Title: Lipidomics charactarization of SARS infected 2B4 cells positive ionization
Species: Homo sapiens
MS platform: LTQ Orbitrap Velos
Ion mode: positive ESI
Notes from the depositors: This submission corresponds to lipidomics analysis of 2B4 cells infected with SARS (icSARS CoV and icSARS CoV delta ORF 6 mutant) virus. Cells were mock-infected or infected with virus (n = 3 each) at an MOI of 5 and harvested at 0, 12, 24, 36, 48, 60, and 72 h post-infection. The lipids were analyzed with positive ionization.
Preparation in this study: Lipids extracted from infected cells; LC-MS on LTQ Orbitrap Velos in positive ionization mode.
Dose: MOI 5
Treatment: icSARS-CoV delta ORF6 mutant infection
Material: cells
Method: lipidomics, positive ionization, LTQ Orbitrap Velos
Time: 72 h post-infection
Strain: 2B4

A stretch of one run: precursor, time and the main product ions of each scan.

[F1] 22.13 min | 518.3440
262.214 45
264.316 5
280.260 6
315.127 7
389.187 11
399.282 7
429.261 5
435.427 7
444.284 5
445.240 24
459.299 14
461.311 12
462.328 39
472.354 16
473.207 6
483.347 21
488.292 12
490.476 5
499.451 10
500.456 100
501.333 52
507.754 8

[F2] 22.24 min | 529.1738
155.071 7
269.232 3
270.288 3
304.249 3
315.125 2
316.319 2
329.258 3
339.968 8
387.271 6
388.276 7
403.218 3
409.342 2
455.311 15
456.421 3
472.457 2
473.289 63
493.367 3
510.415 7
511.516 29
512.171 100
520.958 2

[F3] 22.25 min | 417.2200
119.032 3
121.063 3
129.033 15
297.112 7
305.082 3
311.116 9
323.102 4
343.142 3
347.117 7
361.138 100
375.160 6
389.192 81
389.840 3
399.228 21

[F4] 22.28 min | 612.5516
270.106 9
281.289 6
298.334 7
354.976 18
356.111 14
357.106 35
402.326 6
416.276 11
430.164 7
471.373 18
526.475 10
527.390 10
552.583 8
556.328 14
557.382 6
576.434 8
577.365 19
583.410 25
594.272 60
595.498 100
596.934 33
603.748 8

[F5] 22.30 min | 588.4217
132.115 10
304.333 11
329.208 5
364.392 6
425.375 16
441.395 5
445.230 6
447.366 6
459.280 26
473.363 14
514.288 14
515.359 6
518.374 6
529.243 5
532.381 19
542.473 14
544.475 9
553.421 21
559.175 6
570.417 85
571.340 100
579.993 16

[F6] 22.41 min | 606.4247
184.064 24
247.137 13
265.194 76
266.202 16
267.200 31
268.217 8
321.211 14
403.257 8
453.428 15
459.257 11
465.348 100
508.420 9
531.502 8
532.525 10
535.503 10
536.473 10
550.316 14
551.275 13
576.454 8
588.372 63
589.337 26
597.733 23

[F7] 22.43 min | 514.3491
270.208 13
271.253 3
288.313 5
385.140 6
399.335 2
441.210 100
443.324 5
444.320 2
458.219 3
495.392 3
496.425 11
497.304 37
505.157 3

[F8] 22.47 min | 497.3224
184.065 3
329.209 2
342.322 5
367.246 7
381.189 8
385.133 4
395.268 3
441.208 100
442.190 16
451.333 12
459.384 3
461.115 9
462.060 3
469.481 2
478.469 3
479.323 61
480.351 15

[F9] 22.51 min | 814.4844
183.984 3
289.100 3
549.308 43
573.335 6
627.630 4
628.593 5
629.566 100
673.552 2
699.481 3
754.577 2
796.659 14
797.515 60

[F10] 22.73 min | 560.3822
235.118 5
243.150 6
291.159 4
335.147 3
343.197 16
417.145 19
419.344 10
446.398 6
459.290 4
486.542 3
489.499 5
490.495 9
504.177 10
514.430 7
516.286 3
524.366 5
525.338 7
542.353 35
543.343 100
544.057 4
551.221 5
560.384 27

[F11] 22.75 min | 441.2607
270.237 4
288.222 11
289.236 2
315.138 15
327.246 3
329.123 10
335.159 3
339.187 4
357.176 4
367.183 5
385.176 100
386.216 3
395.269 5
405.286 3
413.263 6
422.384 3
423.267 31
424.227 4
441.261 16

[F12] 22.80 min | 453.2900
351.217 6
352.189 12
353.204 33
379.227 3
381.197 6
382.200 24
383.197 59
384.194 4
396.237 6
397.241 23
407.250 3
411.175 23
415.310 100
416.310 46
417.311 15
422.249 2
423.260 13
425.326 3
434.299 21
435.298 51
436.318 9
453.288 56
